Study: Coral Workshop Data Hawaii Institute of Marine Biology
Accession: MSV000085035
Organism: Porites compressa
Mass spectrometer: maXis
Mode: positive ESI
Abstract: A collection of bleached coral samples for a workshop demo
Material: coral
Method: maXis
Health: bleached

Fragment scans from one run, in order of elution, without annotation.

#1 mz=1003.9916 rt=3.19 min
129.0549 11
132.9844 14
295.1140 12
755.3545 11
790.9340 11
805.2539 9
813.7247 9
849.7268 9
863.4497 8
944.0030 100
944.0922 10
944.7894 8
944.9830 8
945.9888 11

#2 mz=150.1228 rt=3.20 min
94.0691 6
106.0605 4
108.0796 6
117.0637 8
119.0749 6
120.0815 27
122.0885 5
122.9454 7
132.0771 6
134.0962 77
135.1045 100
135.1575 8
136.1061 20
148.1101 6

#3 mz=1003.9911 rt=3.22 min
277.9254 10
367.1775 8
454.9499 12
534.0328 9
679.8787 12
713.0543 10
764.3295 11
764.6707 11
826.8174 13
933.1660 11
943.9956 100
945.0004 13
948.9600 10
957.1683 14

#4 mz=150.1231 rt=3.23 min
105.0707 6
106.0666 5
107.0711 5
108.0845 5
115.0035 4
116.9315 5
120.0816 20
121.0855 5
123.0977 6
134.0963 73
135.0533 5
135.1039 100
136.1052 10
137.1149 6

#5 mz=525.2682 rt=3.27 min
252.1174 74
267.1231 91
267.1654 86
309.1119 59
310.3518 70
354.8764 70
361.9786 82
366.3385 100
385.0809 80
392.8248 77
396.3471 69
415.4878 96
501.2048 78
504.2793 62

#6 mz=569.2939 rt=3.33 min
133.0715 75
157.0198 66
217.0429 100
287.0803 63
309.0632 63
323.1557 65
325.9092 65
327.1463 91
335.1535 67
366.9713 76
368.9068 85
383.4739 65
396.7812 82
409.2242 63

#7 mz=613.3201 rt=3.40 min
107.9678 62
195.0926 58
249.0334 68
285.9686 75
354.9967 60
373.0698 91
406.8845 65
412.0715 70
421.8611 67
428.8758 70
433.3758 83
436.9087 81
445.3437 57
461.5402 100

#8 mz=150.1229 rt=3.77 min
94.0748 6
96.0794 5
106.0634 9
107.0712 16
119.0704 10
120.0807 26
121.1030 5
131.0748 6
133.9292 7
134.0960 72
135.1052 100
135.1296 7
136.1062 21
137.1079 5

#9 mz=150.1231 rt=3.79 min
96.0716 5
106.0645 6
116.9302 9
117.0723 5
118.0618 5
120.0807 25
122.1060 5
122.9586 5
133.0715 5
134.0971 52
135.1040 100
136.1069 12
137.1055 5
148.1073 5

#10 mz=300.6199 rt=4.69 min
113.9847 37
126.0452 32
157.0148 30
161.1438 34
184.0995 29
197.0963 31
209.0927 28
222.1369 29
224.0860 31
229.1197 59
234.1073 39
244.1340 100
253.1388 52
262.1394 55

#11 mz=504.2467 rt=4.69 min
123.0800 100
181.0795 64
327.3947 74
327.6540 71
399.1813 66
405.0839 70
429.1230 69
440.6605 62
456.5385 63
483.0778 60
486.2523 78
487.2547 87
488.2916 98
502.2382 62

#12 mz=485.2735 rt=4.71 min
141.0933 11
159.1165 11
163.0696 11
199.1468 12
250.1432 11
333.9339 12
337.2558 15
412.2843 100
412.3339 12
413.2902 28
430.2952 42
431.3001 22
448.3073 16
470.2852 12

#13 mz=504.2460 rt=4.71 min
126.9697 68
137.1008 81
140.1470 67
173.9917 70
189.0605 65
250.0391 75
264.1294 78
274.0173 100
277.1096 72
279.1259 77
303.8512 91
367.3716 84
390.8985 72
488.2736 86

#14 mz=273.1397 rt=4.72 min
97.9908 49
127.0818 47
128.9644 45
133.0164 48
159.0713 45
166.0951 48
205.0114 51
206.1185 54
215.0157 47
223.1455 49
231.1266 55
244.1282 100
252.9271 45
253.1380 88

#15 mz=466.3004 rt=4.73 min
107.0848 21
158.0817 26
199.1508 22
209.1314 54
213.1640 32
227.1410 61
227.1809 20
241.1626 30
319.2402 62
320.2412 26
337.2524 93
338.2609 30
412.2853 100
413.2871 36

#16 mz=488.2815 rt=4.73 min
135.0486 37
298.9210 37
316.0578 42
338.0562 36
338.2265 36
351.8650 40
360.4470 36
366.9561 39
391.1032 36
401.4550 46
413.2610 100
414.2618 36
436.3222 38
471.3011 36

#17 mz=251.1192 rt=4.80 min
95.0850 21
117.0678 13
121.0296 75
124.0333 14
135.9357 13
141.0176 14
149.0587 100
149.0961 24
191.9639 18
193.0905 17
198.9233 14
205.1224 14
216.9242 18
234.9388 15

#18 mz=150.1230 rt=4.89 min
91.0552 2
92.0549 2
94.0689 2
104.0470 2
107.0750 2
120.0795 23
121.0886 5
122.1000 2
123.0821 3
132.0701 3
134.0974 36
134.9276 2
135.1038 100
136.1074 12

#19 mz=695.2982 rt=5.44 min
177.0635 53
260.2047 63
295.9658 56
339.9874 50
429.2633 48
438.9369 46
474.5556 48
479.2668 100
479.8029 53
516.8845 48
542.1159 47
635.2507 57
637.3893 59
693.3010 56

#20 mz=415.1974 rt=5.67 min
91.0544 5
103.0587 6
104.0572 6
107.0866 9
117.0690 5
119.0856 100
120.0891 21
129.0525 9
134.0743 6
135.0787 11
154.0907 5
180.9643 6
302.8701 6
334.8619 6

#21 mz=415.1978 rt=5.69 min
91.0574 12
119.0845 100
120.0927 12
123.0403 11
135.0802 22
214.0073 10
233.9612 11
278.8883 14
303.9311 13
319.8960 11
344.1984 12
372.3589 11
372.8315 11
413.3207 12

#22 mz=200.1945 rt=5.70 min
108.0910 14
115.0547 15
122.9468 42
123.9460 15
134.0744 16
138.9530 35
140.9374 15
140.9578 43
150.9506 17
156.9645 24
158.9691 100
159.9713 15
174.9719 37
176.9821 28

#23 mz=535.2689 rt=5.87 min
123.0468 79
135.0000 75
238.1440 79
251.1293 82
264.9613 88
285.1411 84
304.1530 100
359.1483 87
410.7915 88
424.3866 88
446.2805 76
475.3621 79
476.2666 82
503.3369 76

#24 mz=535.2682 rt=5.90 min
135.9962 76
178.0819 93
235.1299 79
248.1673 96
262.9148 80
279.1675 100
305.1672 80
315.1562 84
331.2591 89
357.2124 80
388.8905 79
395.1992 91
450.8244 79
524.7417 79

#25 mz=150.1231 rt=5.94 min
93.0564 3
94.0610 2
106.0659 2
107.0712 5
109.0823 2
119.0740 5
120.0812 18
122.0577 2
122.0952 5
132.0806 4
134.0968 41
135.1044 100
136.1078 10
137.1671 2

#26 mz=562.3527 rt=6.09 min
104.1098 100
132.1021 61
178.1045 51
181.0876 31
279.1575 35
322.8446 22
333.1671 22
344.8966 22
364.9498 28
377.2250 24
411.3284 22
420.3010 25
424.4648 26
544.5838 26

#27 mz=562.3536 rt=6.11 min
104.1089 100
123.0446 31
132.1046 44
133.0210 29
175.9846 30
178.1057 34
234.1451 32
309.1786 25
347.2548 25
369.2164 29
396.8982 27
404.8595 26
415.1595 26
516.7757 27

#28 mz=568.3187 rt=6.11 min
113.0229 20
153.0525 17
162.1053 16
184.0740 100
185.1216 17
198.0614 17
266.9184 21
277.1780 16
433.0028 16
489.3002 18
538.2349 16
564.1839 17
565.2565 16
568.3268 29

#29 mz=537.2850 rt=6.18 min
115.0740 81
123.0381 87
139.0795 100
267.2015 84
294.2258 89
295.1072 79
301.1377 97
333.1237 75
388.3650 76
407.1978 81
420.8400 76
421.9635 92
459.3070 75
479.2278 100

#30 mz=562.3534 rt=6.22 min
104.1075 100
132.1018 26
179.1031 24
199.1609 27
261.1548 30
265.0164 23
271.1161 25
291.0491 22
291.1544 27
321.1517 23
329.2481 25
361.1518 43
366.9407 23
463.2903 24

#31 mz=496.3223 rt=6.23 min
104.1060 36
105.1123 6
184.0730 100
186.0732 7
203.1804 6
223.1277 6
258.1125 7
311.1132 7
313.2771 7
324.8357 6
330.8606 9
354.9627 7
463.3416 6
478.3326 10

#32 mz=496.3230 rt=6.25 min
104.1063 34
104.1349 9
105.1123 9
183.9186 10
184.0738 100
185.0775 19
186.9239 10
239.1062 9
243.2912 10
258.1099 10
277.1924 11
313.2784 11
360.8815 9
368.8914 10

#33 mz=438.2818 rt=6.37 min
112.1148 16
175.1117 18
177.0898 16
193.0878 16
257.2210 15
264.9093 16
266.2838 100
267.2896 27
280.1024 20
284.2995 17
316.8576 19
326.8688 18
352.8697 15
381.2281 16

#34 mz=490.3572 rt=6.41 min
90.1082 15
104.1077 100
105.1105 24
132.1016 48
165.1244 15
169.0397 20
187.1009 17
199.0542 14
222.9731 15
242.9313 17
303.8546 14
371.3648 14
401.3051 15
407.2055 14

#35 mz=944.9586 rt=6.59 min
107.0526 97
176.0717 59
226.9460 77
357.1520 66
423.1903 58
451.2975 48
547.2664 87
603.7635 91
728.7146 67
774.5412 100
790.7932 52
793.7452 55
924.9573 63
943.4307 64

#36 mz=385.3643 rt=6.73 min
125.0951 15
147.0845 17
187.0900 15
225.0462 16
229.2032 18
232.9394 17
252.9081 15
257.0616 16
263.9386 16
272.9082 16
298.1437 19
313.1420 15
319.2962 19
324.3275 100

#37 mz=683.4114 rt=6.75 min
227.9515 64
235.1408 100
237.1069 63
324.9037 64
339.1436 68
353.2213 67
393.3061 75
403.8508 57
427.2037 75
434.8806 65
509.8182 61
526.7811 81
594.4158 58
597.7635 63

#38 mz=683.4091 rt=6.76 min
205.0769 69
250.9118 67
279.1906 100
292.2250 80
367.1808 84
413.2031 91
434.7894 67
521.8505 69
532.8095 97
574.7316 70
598.3429 77
613.0758 78
620.2368 78
621.4567 75

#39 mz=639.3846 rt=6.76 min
97.0631 75
220.9480 97
235.8736 90
296.1334 88
306.1833 100
335.1278 72
351.1746 71
405.8611 78
432.8578 97
470.2212 78
471.8279 70
513.3384 74
516.8027 77
637.0724 70

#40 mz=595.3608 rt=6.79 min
133.1014 80
167.0738 82
184.0725 73
264.9614 78
269.1372 75
271.3292 97
282.1849 77
310.1067 71
365.2311 84
386.8680 64
394.9065 73
462.8578 100
492.8156 70
592.3606 95

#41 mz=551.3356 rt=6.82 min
245.1104 66
262.9306 80
265.1458 67
270.3136 64
288.9105 79
358.2698 72
359.8612 63
369.1587 95
393.2152 68
512.3016 74
513.1713 71
517.2912 64
549.3380 100
549.3710 79

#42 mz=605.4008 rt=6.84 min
129.9833 68
200.1618 87
223.1720 83
273.0658 66
291.1914 88
329.1683 70
333.2066 64
343.3123 87
351.1706 72
382.9006 75
422.8829 100
525.2015 85
543.1860 78
603.4061 64

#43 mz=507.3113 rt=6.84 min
153.0129 76
207.0938 94
237.1589 94
265.2203 87
277.1722 90
293.1291 87
293.1713 88
315.2371 78
354.8649 76
356.8434 84
410.9404 97
411.3278 100
413.0774 78
457.1419 79

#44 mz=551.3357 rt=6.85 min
109.0988 82
150.0243 86
179.0471 85
184.0642 93
193.0795 82
211.0997 93
237.1345 82
277.1855 83
353.1501 97
365.1851 85
408.2741 87
433.9969 100
461.2788 79
549.3867 77

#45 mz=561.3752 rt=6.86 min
240.9252 100
247.1648 83
315.1806 81
319.1716 78
366.0680 83
407.2815 94
423.8536 78
435.3081 76
464.8291 83
477.2599 97
489.0710 83
517.3184 83
559.3614 79
559.8146 81

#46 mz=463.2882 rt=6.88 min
147.1157 49
151.1403 60
165.0961 66
165.1217 66
178.9352 57
193.0850 56
211.1778 53
226.1521 51
235.1282 68
307.2112 53
323.2305 100
357.9910 53
407.1729 51
434.2788 84

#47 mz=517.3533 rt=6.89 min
125.0149 91
133.9590 75
158.9647 97
240.9158 75
319.0435 97
321.2120 78
367.8673 94
379.2798 86
385.1874 77
399.2922 91
410.8678 100
436.8207 94
440.7769 88
469.1555 82

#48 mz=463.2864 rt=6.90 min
222.1150 65
235.1283 64
240.0919 80
251.0850 66
252.1078 69
268.2953 62
280.9177 60
308.9019 100
374.8859 57
391.3351 69
404.2908 69
419.1834 62
445.2592 95
445.3054 62

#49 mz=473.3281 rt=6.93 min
153.0869 93
202.0611 72
253.1202 100
318.8661 69
321.3408 62
359.2578 72
364.8850 69
369.3044 90
389.8801 74
394.8748 69
404.1871 62
411.2435 71
465.1256 76
471.3916 63

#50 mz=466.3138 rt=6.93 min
139.0700 22
155.0121 30
179.9084 18
214.2547 18
290.8828 17
294.3163 100
295.3190 26
296.3199 27
312.3209 41
319.2643 17
323.2201 21
335.1898 17
430.8479 21
464.3123 48

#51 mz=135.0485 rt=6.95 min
93.0660 4
104.0491 12
106.0645 27
115.9659 14
116.9258 11
117.9352 15
120.0775 15
121.0886 100
121.1096 6
122.0532 11
122.0922 21
132.0861 23

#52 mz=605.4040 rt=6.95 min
185.1514 78
237.1377 79
261.1525 68
264.9192 82
302.1364 78
320.2426 77
345.1515 71
369.1513 85
369.2087 77
403.2821 84
476.9124 68
492.8371 71
540.8374 100
544.3607 71

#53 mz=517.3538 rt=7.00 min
175.9582 67
217.0105 83
289.2151 91
303.2304 67
311.9175 70
322.8551 88
354.1308 97
360.8928 100
372.8927 88
391.8827 89
419.3099 92
453.2825 91
455.2464 81
482.8676 80

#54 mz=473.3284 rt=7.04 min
181.0797 86
191.0691 83
200.9485 81
221.1968 87
311.9179 95
351.8616 100
355.1442 76
359.2430 81
363.2222 73
372.8701 75
385.0463 76
398.1922 79
405.1924 86
445.2935 97

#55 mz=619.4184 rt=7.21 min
107.9688 100
199.0737 69
242.9156 68
271.3225 87
302.8735 65
322.2796 68
327.1317 60
335.2698 69
375.1674 74
433.6821 88
463.2687 71
512.9822 66
547.8672 68
613.1497 69

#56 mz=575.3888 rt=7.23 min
140.1424 78
158.9635 64
225.0763 74
279.0878 76
297.1415 76
307.1874 71
344.8783 75
349.2495 63
350.1799 72
377.1634 67
390.8831 63
434.8521 66
457.1428 78
556.8436 100

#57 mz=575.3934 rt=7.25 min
107.9668 76
149.0923 91
195.1062 100
196.9958 87
200.9710 87
206.9194 91
239.1248 82
249.1245 75
276.9109 96
322.8624 88
431.8400 78
455.1703 74
463.2305 82
573.4253 88

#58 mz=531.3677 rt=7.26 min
137.0217 75
154.0612 85
234.9180 67
262.9148 63
265.8822 78
318.9515 58
372.8621 64
393.2235 63
425.1908 100
435.7945 62
468.3245 64
486.3465 67
529.3372 64
529.6494 77

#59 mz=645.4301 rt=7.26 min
104.1064 100
135.0810 22
226.9521 22
247.1995 24
251.1011 21
347.1436 25
357.9388 20
410.8724 21
511.3071 26
518.7956 29
530.2541 22
531.7950 20
575.4000 23
643.3622 26

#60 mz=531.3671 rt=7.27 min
171.0092 72
175.0801 82
246.9334 64
262.9307 100
269.1174 51
279.1273 62
331.0995 49
382.8269 53
387.3963 86
401.8895 66
418.8453 58
445.3642 57
473.3247 49
480.2951 64

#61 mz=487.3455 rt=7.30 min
124.0954 82
135.0046 92
195.1425 85
221.0367 89
235.1314 66
265.9210 75
271.1455 92
287.9439 83
311.2044 85
320.8984 75
400.9286 75
407.0166 69
417.2869 71
456.8742 100

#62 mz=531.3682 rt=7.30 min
123.0468 80
140.1422 67
166.1386 63
197.1158 100
219.0617 68
225.1149 74
249.1997 63
272.2575 61
324.8808 62
334.2175 65
355.8143 99
387.8313 71
473.3268 96
506.7627 67

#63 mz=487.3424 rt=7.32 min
149.1067 100
169.0862 83
189.0139 81
235.0948 99
270.9750 77
282.9273 87
302.9154 74
331.8676 88
367.1919 99
385.1160 91
393.2074 75
419.0164 62
467.2824 67
468.9962 87

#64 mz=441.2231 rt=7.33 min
133.9867 72
179.1350 67
183.0989 80
190.0249 66
197.9745 69
237.1100 84
240.9283 94
294.1810 81
329.1938 86
331.1103 88
354.8777 100
357.1482 75
421.2273 92
439.2534 81

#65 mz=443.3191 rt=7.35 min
123.0446 58
123.0799 75
149.0946 81
183.0999 89
187.0382 80
206.9250 58
210.0717 91
250.1274 100
352.0180 69
361.8613 66
394.7916 69
403.2752 89
429.5063 77
441.2955 59

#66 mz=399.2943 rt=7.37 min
91.0514 77
127.1155 75
137.1382 99
155.1078 73
181.0929 72
257.1510 68
261.8670 82
286.8779 68
287.1290 100
288.1400 83
303.1335 73
313.2019 77
333.2034 72
337.1164 68

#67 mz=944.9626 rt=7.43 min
202.9903 84
249.1620 64
398.8989 69
511.2617 62
536.8596 69
591.3919 52
681.0250 66
699.7188 66
707.9077 100
715.8619 59
794.7155 69
812.1405 48
827.7206 84
836.6941 69

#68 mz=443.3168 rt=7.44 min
107.9668 85
163.1484 100
221.0397 75
221.1433 67
238.9555 91
260.0666 67
269.1339 87
281.1394 100
302.2644 84
353.2551 91
356.8781 72
373.8657 84
401.3393 69
418.3040 81

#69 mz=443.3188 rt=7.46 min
101.0582 90
135.0509 87
171.0067 69
193.0879 94
195.1008 100
220.9361 97
253.9092 65
315.1313 68
326.8870 66
337.1602 76
354.2244 69
369.1666 79
377.1552 86
387.2907 84

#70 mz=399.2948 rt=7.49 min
113.1011 88
120.9891 77
153.0918 80
171.0014 84
191.0688 80
194.9305 75
231.0719 75
242.9187 71
283.0813 77
299.2339 100
337.1527 89
340.8757 95
341.1654 89
342.9548 86

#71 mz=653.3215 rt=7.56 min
158.9639 45
181.0847 44
216.9224 45
226.1341 46
293.2566 54
356.1784 39
501.2758 48
541.2629 40
575.3208 96
584.1494 41
593.3220 100
594.3290 65
627.3044 50
635.3316 66

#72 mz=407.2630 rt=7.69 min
108.0536 45
127.1199 39
135.0036 36
167.9984 53
179.1030 40
197.1325 33
254.9185 45
281.1694 39
285.1713 34
292.9091 34
295.1532 100
296.1524 36
341.2432 37
347.2917 33

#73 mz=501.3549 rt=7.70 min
121.1073 54
135.0000 53
181.0874 67
219.0999 67
226.9521 100
269.1762 54
288.9308 55
322.1474 48
350.8538 51
408.1295 52
428.3026 48
444.3148 51
457.3422 59
498.3706 44

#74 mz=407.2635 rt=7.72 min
137.0542 18
149.0240 75
167.1033 22
178.9539 18
196.1335 18
223.0979 26
281.1727 52
295.1539 100
311.1904 18
312.9271 26
347.2917 22
391.1305 25
391.1620 18
405.2559 22

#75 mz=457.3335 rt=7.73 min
168.0552 68
175.0301 64
213.1024 64
234.0432 63
295.2036 62
313.2166 100
314.2028 54
316.1177 53
331.2063 69
349.2602 54
350.9620 59
379.3382 51
383.2827 53
387.1301 54

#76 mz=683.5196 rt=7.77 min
227.0870 8
259.1013 8
311.8789 8
322.1436 11
329.1325 10
351.2455 9
353.2667 100
354.2791 23
355.1727 10
368.9028 8
377.9247 8
400.8848 10
477.1601 10
515.8214 10

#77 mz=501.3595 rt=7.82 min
212.1307 84
226.9511 79
233.0794 75
242.9098 100
305.1607 75
354.9257 68
361.2979 63
374.2143 68
379.1759 75
414.3047 69
417.2224 85
435.1635 81
435.2798 75
499.2470 72

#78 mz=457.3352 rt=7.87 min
107.9648 86
123.1154 97
151.0770 91
165.1654 78
186.9050 86
203.0983 86
239.1187 88
242.1504 79
331.2085 86
343.2171 78
371.2385 93
373.3005 100
389.2832 76
415.2328 79

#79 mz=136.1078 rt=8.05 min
93.0506 6
103.0527 16
106.0666 8
108.0847 9
118.0692 7
120.0803 10
121.0373 2
121.0892 100
122.0928 20
123.0993 5
134.0944 15
136.1095 20

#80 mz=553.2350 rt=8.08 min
137.0566 47
157.0845 66
262.9211 44
288.9242 67
329.2048 61
344.8372 50
354.8690 38
355.1953 46
419.1870 70
420.2233 72
450.8749 42
550.6145 47
551.2170 53
551.3654 100

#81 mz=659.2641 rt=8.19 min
187.0491 76
225.0671 73
226.9400 64
249.1338 87
291.1713 100
310.1696 70
330.9004 67
424.9362 66
436.8792 81
453.7572 69
507.3275 67
534.4047 64
546.3823 70
583.4429 71

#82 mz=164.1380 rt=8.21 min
86.9751 9
106.0664 10
120.0801 14
121.0934 19
134.0971 31
135.1037 100
136.1075 5
148.1127 28
149.1247 19

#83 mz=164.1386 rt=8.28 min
92.0473 12
94.0661 17
106.0665 17
120.0780 15
122.0751 10
126.9629 16
133.0737 15
134.0974 43
135.1057 100
136.1112 31
146.0941 16
148.1115 31
149.1189 16
152.1060 13

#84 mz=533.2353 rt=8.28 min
158.9672 37
193.0519 41
197.0711 42
215.1032 38
254.1439 38
309.1890 34
441.3331 35
453.0453 42
476.2258 43
501.2226 35
514.1097 36
515.2429 100
515.2927 52
516.2410 54

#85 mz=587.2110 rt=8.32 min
107.9730 54
121.1008 47
175.9503 48
185.1676 47
216.8552 57
304.8893 43
385.1801 54
387.2673 42
483.2291 100
527.1904 45
527.2839 45
543.2393 55
544.2557 94
560.2343 64

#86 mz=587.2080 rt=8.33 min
133.0854 33
135.0046 37
242.9218 36
254.8963 31
375.2906 38
376.3516 34
483.2257 33
499.4196 38
511.2089 69
527.1998 100
528.2134 47
541.2232 32
544.2331 41
584.8665 32

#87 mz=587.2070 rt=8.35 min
125.0171 65
125.0994 75
181.0873 87
225.0639 62
243.9401 62
454.2401 62
482.2158 65
483.2214 64
511.2060 85
512.2112 81
527.1980 100
527.2441 63
528.1976 83
541.2231 70

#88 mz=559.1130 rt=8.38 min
123.0512 42
173.0819 40
200.9905 52
221.1580 38
226.9430 37
238.1531 45
251.1418 39
277.1790 100
301.2029 38
302.2158 37
312.8954 39
339.2902 40
447.1931 45
557.2467 42

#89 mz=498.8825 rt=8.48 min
158.9637 25
218.9264 17
220.9334 20
226.9477 100
255.2240 16
294.9294 16
295.9419 14
317.0990 21
349.0486 14
364.1443 18
368.8534 21
397.2633 16
415.2571 15
420.3256 14

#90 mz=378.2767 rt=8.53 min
158.9709 82
198.9642 97
230.1230 64
242.9404 89
253.0821 51
264.9320 79
276.9239 77
289.2523 62
295.1957 64
305.2854 64
334.2466 92
341.2396 100
349.2267 77
360.2427 72

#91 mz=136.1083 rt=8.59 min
91.0552 3
93.0736 10
106.0658 20
120.0807 42
121.0884 100
122.0905 18
134.0959 11
